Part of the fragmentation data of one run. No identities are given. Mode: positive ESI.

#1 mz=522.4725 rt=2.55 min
88.1137 73
97.1034 3
104.1097 5
125.0007 5
147.0240 12
184.0718 100
322.0283 12
343.3125 6
343.3321 3
377.0829 3
378.0842 9
378.0997 16
379.0866 25
435.1552 32
449.1140 26
449.1242 7
449.1422 36
459.2382 14
462.1722 3
491.7728 4
504.3499 45
505.2250 27
505.2458 27
505.4090 49
520.6434 7
520.6982 15

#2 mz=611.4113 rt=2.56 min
59.0632 4
88.1131 1
184.0758 1
219.1717 3
309.2220 1
333.2755 1
333.2948 1
465.2343 3
482.2294 1
524.3638 22
524.4020 1
526.2870 4
551.2236 3
611.4109 100

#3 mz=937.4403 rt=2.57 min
301.1404 35
637.3118 4
659.2864 85
937.4408 100

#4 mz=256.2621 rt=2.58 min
57.0690 1
59.0528 4
84.0787 2
85.0406 4
89.0605 1
91.0568 1
102.0908 5
105.0317 15
113.9506 8
117.0918 2
127.0806 2
127.0894 3
147.1124 2
154.9755 10
155.0828 1
163.0736 36
173.0850 1
214.1503 4
215.0350 2
239.1313 27
239.1560 10
239.2173 3
256.2642 100

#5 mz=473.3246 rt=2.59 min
59.0615 6
85.0295 2
144.1064 1
145.1058 1
293.2309 1
312.2190 1
315.2305 2
353.2651 2
396.3095 1
413.2572 1
413.3200 1
413.3395 1
414.3380 1
471.7463 1
473.3258 100

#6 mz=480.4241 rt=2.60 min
88.1123 2
89.0620 3
133.0830 1
135.1236 1
141.1214 1
167.9932 7
223.0577 1
239.1485 14
308.2942 7
339.2871 34
419.2560 2
435.3608 1
435.3736 2
435.4001 2
445.1090 2
462.2944 7
463.1183 3
463.3704 3
463.4069 1
480.4246 100

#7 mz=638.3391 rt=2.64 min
337.0243 7
338.0274 4
393.0867 7
394.0914 6
469.1207 3
470.1221 5
525.1812 9
526.1849 28
581.2427 21
582.2471 100
621.3141 6

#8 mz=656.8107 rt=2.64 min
337.0228 2
525.1802 4
526.1833 4
527.1866 8
581.2424 18
582.2451 9
583.2509 32
584.2516 3
637.3051 54
638.3094 4
639.3127 100
640.3117 12
648.3002 2
654.3340 8
656.8091 25

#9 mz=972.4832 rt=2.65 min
581.2438 14
637.3045 100
638.3096 8
654.3320 39
655.3331 3
972.4807 35

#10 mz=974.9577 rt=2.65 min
581.2403 9
637.3055 100
638.3088 12
639.3104 6
640.3214 2
654.3290 23
655.3344 2
659.2874 63
660.2926 4
966.4476 3
974.9594 99

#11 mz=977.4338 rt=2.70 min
659.2867 84
660.2908 6
977.4373 100

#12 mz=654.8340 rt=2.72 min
337.0235 6
393.0857 5
469.1170 3
525.1796 17
526.1818 3
581.2421 56
582.2465 13
637.3043 100
638.3099 47

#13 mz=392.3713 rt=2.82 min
71.0863 4
113.1325 2
149.0223 100
150.0262 45
167.0329 11
168.0370 6
205.0862 4
262.1488 2
271.9387 3
279.1570 11
280.1620 7
392.3720 35

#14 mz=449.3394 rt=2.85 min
59.0624 26
171.1445 8
368.3344 2
408.2445 2
431.2220 1
449.3419 100

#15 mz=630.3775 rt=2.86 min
83.0848 1
100.1103 11
119.0854 6
133.0599 1
263.1242 4
397.1754 1
397.1954 8
411.1742 1
510.2777 3
510.3061 3
510.3906 1
526.2372 1
526.2610 12
531.2709 35
531.3084 1
570.3311 3
630.3806 100

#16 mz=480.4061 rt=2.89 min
85.0305 2
88.1151 1
104.1043 1
167.9911 4
174.1222 1
184.0701 2
223.0613 1
281.0515 1
297.0825 1
308.2874 2
313.2216 1
337.2276 1
339.2893 13
419.2377 1
419.2675 1
420.2122 1
445.3732 1
462.2441 3
462.3150 1
463.3482 1
478.8625 1
480.4028 100

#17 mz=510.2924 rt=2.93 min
104.1067 7
124.9368 1
124.9982 1
167.9787 5
184.0719 10
283.1784 3
297.1931 1
449.2377 33
467.2432 2
492.3525 3
493.2083 1
493.4041 2
508.6758 1
510.2890 100

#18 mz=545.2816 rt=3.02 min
165.0300 2
183.0404 11
229.0007 27
379.1056 9
435.1683 100
545.2804 49

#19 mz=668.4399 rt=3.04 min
59.0612 7
119.0855 1
137.0689 1
138.0754 1
138.0870 1
329.2390 1
449.2320 3
504.2674 1
504.2946 1
525.2103 1
526.2570 1
526.2798 1
552.2993 1
553.2443 1
561.2372 1
563.1588 1
581.2285 1
595.2538 5
605.8647 1
608.2593 16
608.3016 1
651.3160 14
651.3885 1
659.9139 1
666.2797 1
666.3253 1
668.4375 100

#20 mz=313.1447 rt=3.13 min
65.0386 4
91.0548 58
149.0219 100
165.1577 2
170.1135 4
205.0860 27
205.1067 2
212.1135 2
222.1140 2
239.0714 6
271.1660 4
271.9499 3
281.2403 5
295.1882 4
296.2235 3
296.2607 3
313.1423 55

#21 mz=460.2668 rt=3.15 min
119.0832 26
123.0821 2
135.0798 8
187.0925 2
281.1418 7
301.1426 5
302.1418 7
313.2711 9
329.2322 1
361.3179 2
363.3234 2
364.2549 2
393.3401 3
411.3531 2
415.2105 39
415.2584 2
417.2554 2
419.2225 2
419.2875 4
425.3228 6
425.3447 11
443.2690 3
443.2928 2
443.3135 2
443.3463 2
443.3612 5
443.4027 2
460.2701 100

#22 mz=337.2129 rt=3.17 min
59.0619 100
279.0901 4
279.1091 4
319.1560 5
337.2119 62

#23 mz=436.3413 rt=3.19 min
59.0638 5
60.0851 7
71.0894 10
111.1127 2
113.0567 7
131.0690 7
149.0239 91
167.0366 14
213.1055 6
217.0527 6
228.9987 6
251.2421 7
264.9765 3
269.2467 14
367.2768 28
367.3106 12
377.1313 40
391.2834 100
395.0930 21
401.3216 13
401.3393 8
419.2789 9
419.2933 4
419.3198 19
419.3381 30
419.3685 17

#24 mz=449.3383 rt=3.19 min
59.0622 23
104.9915 6
315.2133 2
315.2294 5
367.2794 100
389.2583 34
393.0694 2
414.3400 3
431.3290 3
449.3385 70

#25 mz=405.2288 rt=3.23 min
323.2267 100
327.2838 3
341.2180 3
341.2393 3
345.2109 8
345.2350 4
364.2488 6
405.2311 72

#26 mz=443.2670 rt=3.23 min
309.2093 50
323.2261 100
341.2399 5
383.2466 28
443.2637 94

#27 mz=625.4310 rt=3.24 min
59.0643 1
165.0880 1
166.0941 1
323.2150 1
432.3882 11
527.3578 2
565.2197 2
565.2684 3
566.3511 2
607.2811 2
608.4503 1
625.4386 100

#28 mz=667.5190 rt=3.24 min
309.2097 17
323.2248 12
327.2180 1
383.2459 4
607.4981 13
625.5319 1
649.5040 1
665.3954 1
667.5184 100

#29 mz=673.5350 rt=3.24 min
329.2420 100
367.2819 19
389.2676 5
613.5056 3
673.5384 81

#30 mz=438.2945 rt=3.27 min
112.9988 11
155.1163 12
169.0243 65
172.1454 4
339.1987 2
371.2882 2
378.1441 4
397.2904 4
421.2695 100
438.2968 33

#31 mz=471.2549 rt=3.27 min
127.0143 1
327.2924 4
328.2927 13
329.2493 1
394.2159 1
411.2464 1
411.2946 2
413.2632 12
436.2878 7
436.3167 1
454.2288 1
454.2867 4
454.3356 1
471.2538 100

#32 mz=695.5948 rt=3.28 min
59.0613 4
329.2432 2
350.3098 7
351.3060 100
580.5300 4

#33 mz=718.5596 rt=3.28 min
184.0740 3
419.2383 2
577.5264 5
602.3541 2
603.5316 79
683.4611 2
700.4651 2
701.5220 9
718.5643 100

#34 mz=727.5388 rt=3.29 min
309.2099 9
323.2255 6
383.2484 5
443.2690 19
607.4979 12
667.5197 100
727.5415 13

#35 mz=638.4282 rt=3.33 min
59.0618 11
165.0322 1
279.1549 1
298.1347 1
353.1877 3
354.1904 3
394.0812 1
470.1468 1
523.4930 1
525.2117 1
526.1979 1
526.2214 2
578.1970 2
581.2322 1
581.2629 1
581.2966 1
582.2763 15
621.3076 4
636.3173 1
638.4285 100

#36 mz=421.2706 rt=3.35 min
59.0622 3
112.9978 13
143.1191 3
143.1507 2
154.9313 2
169.0244 53
177.1099 1
198.9568 1
231.0102 1
253.2481 1
256.9612 1
256.9998 5
268.9725 1
300.9881 3
313.9978 4
326.0423 3
338.1961 2
338.9619 4
339.2069 7
361.1509 5
361.2710 1
368.3405 4
380.2245 2
386.3369 14
404.1465 1
404.2246 1
404.3470 6
421.2725 100

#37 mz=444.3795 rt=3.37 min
59.0618 34
185.1196 1
310.2141 1
311.2882 1
323.2238 2
324.2286 7
384.2489 2
409.3844 1
427.3705 2
444.3792 100

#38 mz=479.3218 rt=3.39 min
59.0622 10
88.1119 100
89.1148 22
479.3150 20

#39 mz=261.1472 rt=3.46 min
98.9750 100
99.9764 56
139.9978 10
141.0001 33
141.0402 53
158.0507 16
158.9981 35
159.0280 16
159.0355 29
159.9944 32
160.0353 59
200.0634 42
201.0589 45
201.0699 6
220.0557 13

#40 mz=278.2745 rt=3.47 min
98.9760 14
121.0292 4
149.0226 100
158.0102 30
158.9987 2
205.0866 20
218.0641 4
243.1185 8
261.1295 2
261.2483 2

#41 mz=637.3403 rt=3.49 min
165.0321 5
265.1780 8
297.1260 7
337.0201 7
341.0922 11
353.1845 38
353.2086 5
393.0774 5
393.0943 22
413.0546 10
495.3908 11
502.8102 6
525.1683 36
525.1974 12
569.4055 12
581.2388 100
581.2860 19
581.3031 6
628.9645 45

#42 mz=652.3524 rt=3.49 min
88.1122 11
592.1978 3
635.2849 2
650.3482 3
652.3544 100

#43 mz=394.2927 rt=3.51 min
57.0741 5
59.0627 5
71.0856 15
88.1138 6
113.1274 12
115.1320 5
116.1132 2
116.1411 35
149.0220 100
150.0237 80
151.0270 98
152.0315 53
167.0329 9
168.0355 20
169.0359 32
170.0430 9
195.1173 34
264.1538 7
282.1788 11
335.1350 20
377.3229 36
377.3447 13

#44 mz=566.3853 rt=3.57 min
119.0840 22
133.0678 1
177.0868 2
184.0717 2
193.1616 2
235.0985 2
253.1852 1
341.2493 1
387.2571 3
413.2606 1
415.2636 1
415.2896 1
423.3574 2
425.3383 3
425.3546 3
429.2660 2
465.3307 1
510.1741 1
521.3254 7
548.3754 6
549.3012 1
549.3539 56
549.4246 1
566.3884 100

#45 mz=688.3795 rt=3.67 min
105.0691 5
149.0231 5
150.0258 2
167.0321 2
245.1009 2
279.1586 3
280.1606 4
281.1622 2
285.1692 7
381.1917 1
391.1949 2
391.2862 9
392.2875 11
393.2902 9
395.2072 3
403.2139 2
411.2013 3
413.2150 2
431.2285 23
483.1805 3
503.3056 4
511.2513 7
549.2731 11
551.2847 39
573.4924 2
671.3430 58
671.4937 3
688.3698 100

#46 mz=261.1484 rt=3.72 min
98.9742 100
98.9827 19
99.9766 39
140.0048 56
141.0007 7
149.0219 5
158.9925 52
159.0298 55
159.9975 40
170.0850 15
201.0124 42
201.0254 17
201.0634 33
202.1185 22
261.1517 38

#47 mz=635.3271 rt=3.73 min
163.1097 2
215.1396 1
219.1735 4
223.0462 1
241.1950 2
279.1093 1
297.1237 1
305.0423 1
335.1858 1
361.0936 1
361.1059 1
411.0656 1
417.1642 1
467.1336 5
523.2000 13
579.2623 20
618.4492 2
633.2817 1
635.3248 100

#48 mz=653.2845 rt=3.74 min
329.0939 2
369.1806 1
385.1626 1
409.0641 2
413.2693 1
485.0877 1
523.1982 2
524.2027 3
541.1560 8
579.2496 1
579.2755 1
580.2660 5
597.2224 19
635.3129 1
636.3290 33
653.2808 100

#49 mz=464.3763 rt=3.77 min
74.0958 29
86.0937 1
124.9982 1
166.0595 1
181.0256 4
184.0751 3
292.2948 1
423.3062 4
423.3329 4
423.3659 1
446.2999 2
447.1328 1
447.2872 39
464.3816 100

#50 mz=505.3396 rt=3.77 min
59.0618 14
89.0585 3
115.0849 4
115.1212 2
133.0669 2
133.0823 4
134.0619 1
149.0182 1
149.0312 1
155.0964 1
187.1444 1
338.2198 1
340.9689 1
353.2154 1
362.2475 1
391.2798 2
392.2784 3
442.8953 2
445.1616 1
463.2418 2
470.3658 1
488.2805 2
488.3102 1
496.8698 14
496.8892 4
497.3780 1
503.2927 1
505.3400 100

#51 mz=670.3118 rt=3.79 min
385.1526 2
541.1571 11
597.2203 17
653.2773 100
653.3602 7
670.3052 32

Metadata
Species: Mus musculus
Study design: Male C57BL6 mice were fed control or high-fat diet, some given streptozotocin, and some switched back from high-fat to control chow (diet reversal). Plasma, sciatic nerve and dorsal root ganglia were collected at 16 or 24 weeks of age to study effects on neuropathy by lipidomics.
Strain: C57BL/6
Time: 24 weeks of age
Treatment: control diet
Material: sciatic nerve
Data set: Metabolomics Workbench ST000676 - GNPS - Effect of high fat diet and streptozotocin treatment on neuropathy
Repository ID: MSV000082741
